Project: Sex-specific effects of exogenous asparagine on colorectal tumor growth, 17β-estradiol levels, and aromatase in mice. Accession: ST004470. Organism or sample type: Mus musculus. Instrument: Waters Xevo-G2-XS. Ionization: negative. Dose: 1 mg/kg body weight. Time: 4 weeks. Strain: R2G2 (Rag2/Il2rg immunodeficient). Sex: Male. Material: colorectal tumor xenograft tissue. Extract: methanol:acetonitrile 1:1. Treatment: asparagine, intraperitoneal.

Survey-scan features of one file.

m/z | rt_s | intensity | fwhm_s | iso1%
527.078 | 29 | 1.8e3 | 2 | -
214.932 | 29 | 1.6e3 | 2 | -
1084.176 | 29 | 1.6e3 | 1 | -
326.985 | 29 | 1.5e3 | 2 | -
995.750 | 29 | 1.5e3 | 3 | -
703.548 | 30 | 1.2e4 | 4 | 42
691.547 | 30 | 1.1e4 | 3 | 39
762.069 | 30 | 1.1e4 | 2 | 42
651.147 | 30 | 9.6e3 | 2 | 37
645.506 | 30 | 9.4e3 | 4 | 45
693.561 | 30 | 8.8e3 | 2 | 42
688.053 | 30 | 7.8e3 | 3 | 39
659.520 | 30 | 7.2e3 | 4 | 45
701.533 | 30 | 6.3e3 | 4 | 51
915.595 | 30 | 6.1e3 | 4 | 55
617.073 | 30 | 6.0e3 | 3 | 46
775.073 | 30 | 5.8e3 | 3 | -
561.065 | 30 | 5.2e3 | 3 | -
671.062 | 30 | 4.8e3 | 2 | 34
683.523 | 30 | 4.8e3 | 4 | 51
704.075 | 30 | 4.5e3 | 2 | 37
859.074 | 30 | 4.4e3 | 3 | -
788.160 | 30 | 4.0e3 | 2 | -
709.504 | 30 | 3.9e3 | 2 | 51
777.058 | 30 | 3.5e3 | 3 | -
727.545 | 30 | 3.0e3 | 4 | 55
813.065 | 30 | 2.7e3 | 2 | -
883.165 | 30 | 2.7e3 | 3 | -
199.168 | 30 | 2.5e3 | 4 | -
807.167 | 30 | 2.3e3 | 2 | -
739.046 | 30 | 2.3e3 | 2 | -
828.517 | 30 | 2.2e3 | 2 | -
271.115 | 30 | 2.1e3 | 1 | -
790.153 | 30 | 2.0e3 | 2 | -
513.061 | 30 | 1.9e3 | 2 | -
695.309 | 30 | 1.1e4 | 3 | 27
192.988 | 30 | 9.2e3 | 2 | -
559.088 | 30 | 8.3e3 | 3 | -
606.052 | 30 | 7.2e3 | 3 | 44
673.537 | 30 | 6.0e3 | 4 | 47
615.149 | 30 | 5.6e3 | 3 | 42
589.060 | 30 | 5.2e3 | 3 | -
516.476 | 30 | 3.3e3 | 4 | -
747.058 | 30 | 3.0e3 | 2 | -
729.148 | 30 | 2.8e3 | 2 | -
603.024 | 30 | 2.1e3 | 4 | -
597.474 | 30 | 2.1e3 | 1 | -
573.328 | 30 | 1.5e3 | 1 | -
826.501 | 30 | 1.4e3 | 1 | -
944.727 | 30 | 1.3e3 | 2 | -
599.058 | 30 | 1.0e4 | 3 | 29
605.052 | 30 | 6.8e3 | 3 | -
394.366 | 30 | 4.9e3 | 3 | -
373.043 | 30 | 4.5e3 | 3 | -
461.049 | 30 | 4.5e3 | 3 | 31
307.009 | 30 | 3.9e3 | 3 | -
665.056 | 30 | 3.8e3 | 3 | -
682.047 | 30 | 3.7e3 | 2 | -
357.312 | 30 | 2.7e3 | 1 | -
677.041 | 30 | 2.4e3 | 2 | -
223.132 | 30 | 2.3e3 | 4 | -
449.027 | 30 | 1.9e3 | 2 | -
407.292 | 30 | 1.6e3 | 1 | -
698.283 | 30 | 1.6e3 | 2 | -
591.039 | 31 | 9.5e3 | 3 | 29
511.158 | 31 | 7.9e3 | 3 | 35
165.039 | 31 | 7.8e3 | 3 | -
469.036 | 31 | 7.1e3 | 3 | 24
367.026 | 31 | 6.8e3 | 3 | -
608.030 | 31 | 6.1e3 | 2 | -
228.981 | 31 | 5.9e3 | 3 | -
149.007 | 31 | 5.0e3 | 4 | -
392.351 | 31 | 4.4e3 | 3 | -
171.979 | 31 | 4.4e3 | 2 | -
289.180 | 31 | 3.7e3 | 2 | -
466.059 | 31 | 3.6e3 | 2 | -
299.024 | 31 | 3.4e3 | 3 | -
317.283 | 31 | 3.3e3 | 2 | -
659.023 | 31 | 2.8e3 | 2 | -
366.335 | 31 | 2.6e3 | 2 | -
537.050 | 31 | 2.5e3 | 2 | -
413.122 | 31 | 2.5e3 | 4 | -
585.468 | 31 | 2.2e3 | 2 | -
271.995 | 31 | 2.1e3 | 3 | -
1083.758 | 31 | 1.8e3 | 3 | -
489.064 | 31 | 1.6e3 | 2 | -
455.045 | 31 | 1.5e3 | 1 | -
305.029 | 31 | 1.1e4 | 3 | 22
717.407 | 31 | 1.0e4 | 3 | 42
463.031 | 31 | 5.1e3 | 3 | -
226.999 | 31 | 3.9e3 | 2 | -
430.868 | 31 | 3.3e3 | 2 | -
163.111 | 31 | 2.9e3 | 3 | -
275.165 | 31 | 2.8e3 | 3 | -
1057.739 | 31 | 2.3e3 | 4 | -
213.076 | 32 | 1.1e4 | 4 | -
323.183 | 32 | 1.0e4 | 2 | 20
649.505 | 32 | 9.3e3 | 4 | 42
193.085 | 32 | 9.0e3 | 3 | -
613.502 | 32 | 8.3e3 | 4 | 41
253.046 | 32 | 8.2e3 | 4 | -
641.526 | 32 | 7.6e3 | 4 | 29
655.419 | 32 | 7.5e3 | 2 | -
612.490 | 32 | 6.3e3 | 4 | -
627.516 | 32 | 6.3e3 | 4 | 46
443.037 | 32 | 6.2e3 | 2 | -
142.049 | 32 | 5.6e3 | 4 | -
417.238 | 32 | 5.5e3 | 3 | -
696.043 | 32 | 5.5e3 | 2 | -
626.505 | 32 | 5.4e3 | 3 | -
297.046 | 32 | 4.6e3 | 4 | -
112.984 | 32 | 3.2e3 | 5 | -
741.429 | 32 | 3.0e3 | 3 | -
975.759 | 32 | 2.7e3 | 4 | -
365.021 | 32 | 2.3e3 | 3 | -
731.404 | 32 | 2.3e3 | 2 | -
208.095 | 32 | 2.2e3 | 2 | -
697.305 | 32 | 2.2e3 | 2 | -
971.750 | 32 | 2.2e3 | 7 | -
156.065 | 32 | 2.1e3 | 3 | -
314.076 | 32 | 2.0e3 | 2 | -
607.489 | 32 | 1.9e3 | 2 | -
419.076 | 32 | 1.8e3 | 2 | -
401.140 | 32 | 8.6e3 | 3 | -
609.470 | 32 | 6.0e3 | 4 | 40
941.772 | 32 | 4.4e3 | 3 | -
949.744 | 32 | 4.1e3 | 3 | 56
152.982 | 32 | 3.3e3 | 3 | -
621.507 | 32 | 3.1e3 | 4 | -
469.387 | 32 | 2.9e3 | 2 | -
678.639 | 32 | 2.6e3 | 2 | -
947.733 | 32 | 2.6e3 | 5 | -
189.127 | 32 | 2.5e3 | 2 | -
115.038 | 32 | 2.5e3 | 4 | -
483.401 | 32 | 2.5e3 | 1 | -
973.750 | 32 | 2.4e3 | 4 | -
592.986 | 32 | 2.4e3 | 2 | -
961.749 | 32 | 1.9e3 | 4 | -
369.189 | 32 | 1.7e3 | 2 | -
676.623 | 32 | 1.7e3 | 2 | -
925.745 | 32 | 7.7e3 | 2 | 66
927.761 | 32 | 7.5e3 | 2 | 61
341.178 | 32 | 7.1e3 | 3 | -
901.745 | 32 | 6.4e3 | 2 | 50
899.734 | 32 | 5.2e3 | 2 | 61
939.760 | 32 | 5.0e3 | 3 | 57
923.728 | 32 | 4.4e3 | 3 | 68
915.758 | 32 | 3.9e3 | 2 | 63
913.745 | 32 | 3.6e3 | 2 | -
720.645 | 32 | 3.3e3 | 3 | 48
903.756 | 32 | 3.2e3 | 2 | -
257.100 | 32 | 3.1e3 | 3 | -
263.163 | 32 | 3.0e3 | 3 | -
937.745 | 32 | 3.0e3 | 2 | 70
718.631 | 32 | 2.9e3 | 2 | -
965.773 | 32 | 2.9e3 | 2 | 53
943.786 | 32 | 2.8e3 | 2 | -
226.031 | 32 | 2.4e3 | 5 | -
897.718 | 32 | 2.2e3 | 1 | -
977.780 | 32 | 2.0e3 | 3 | -
238.054 | 32 | 1.9e3 | 6 | -
935.733 | 32 | 1.7e3 | 1 | -
736.645 | 32 | 1.7e3 | 3 | -
225.023 | 33 | 9.7e3 | 2 | -
636.555 | 33 | 7.4e3 | 3 | -
696.643 | 33 | 6.2e3 | 3 | 38
618.581 | 33 | 5.1e3 | 3 | 53
620.593 | 33 | 4.9e3 | 2 | -
285.041 | 33 | 4.8e3 | 3 | -
420.248 | 33 | 4.0e3 | 2 | -
951.765 | 33 | 2.9e3 | 4 | 72
590.550 | 33 | 2.9e3 | 3 | -
1035.755 | 33 | 2.5e3 | 1 | -
592.562 | 33 | 2.2e3 | 3 | -
669.619 | 33 | 2.1e3 | 3 | -
1034.755 | 33 | 1.9e3 | 3 | -
722.658 | 33 | 1.9e3 | 4 | -
336.218 | 33 | 1.8e3 | 1 | -
124.989 | 33 | 1.6e3 | 3 | -
610.538 | 33 | 6.7e3 | 2 | -
158.059 | 33 | 6.1e3 | 2 | -
608.523 | 33 | 4.2e3 | 3 | -
227.048 | 33 | 3.4e3 | 3 | -
624.553 | 33 | 3.0e3 | 3 | -
194.081 | 33 | 3.0e3 | 2 | -
564.532 | 33 | 2.7e3 | 2 | -
405.045 | 33 | 2.6e3 | 2 | -
749.645 | 33 | 2.1e3 | 1 | -
562.518 | 33 | 1.9e3 | 1 | -
251.163 | 33 | 1.7e3 | 2 | -
215.000 | 33 | 1.4e3 | 2 | -
358.238 | 33 | 1.0e4 | 2 | 23
318.008 | 33 | 8.7e3 | 2 | 36
225.149 | 33 | 7.5e3 | 3 | -
449.288 | 33 | 6.0e3 | 2 | 24
327.163 | 33 | 5.7e3 | 3 | -
556.490 | 33 | 5.6e3 | 2 | 34
451.305 | 33 | 5.5e3 | 2 | -
637.027 | 33 | 4.3e3 | 3 | 31
427.304 | 33 | 3.8e3 | 2 | -
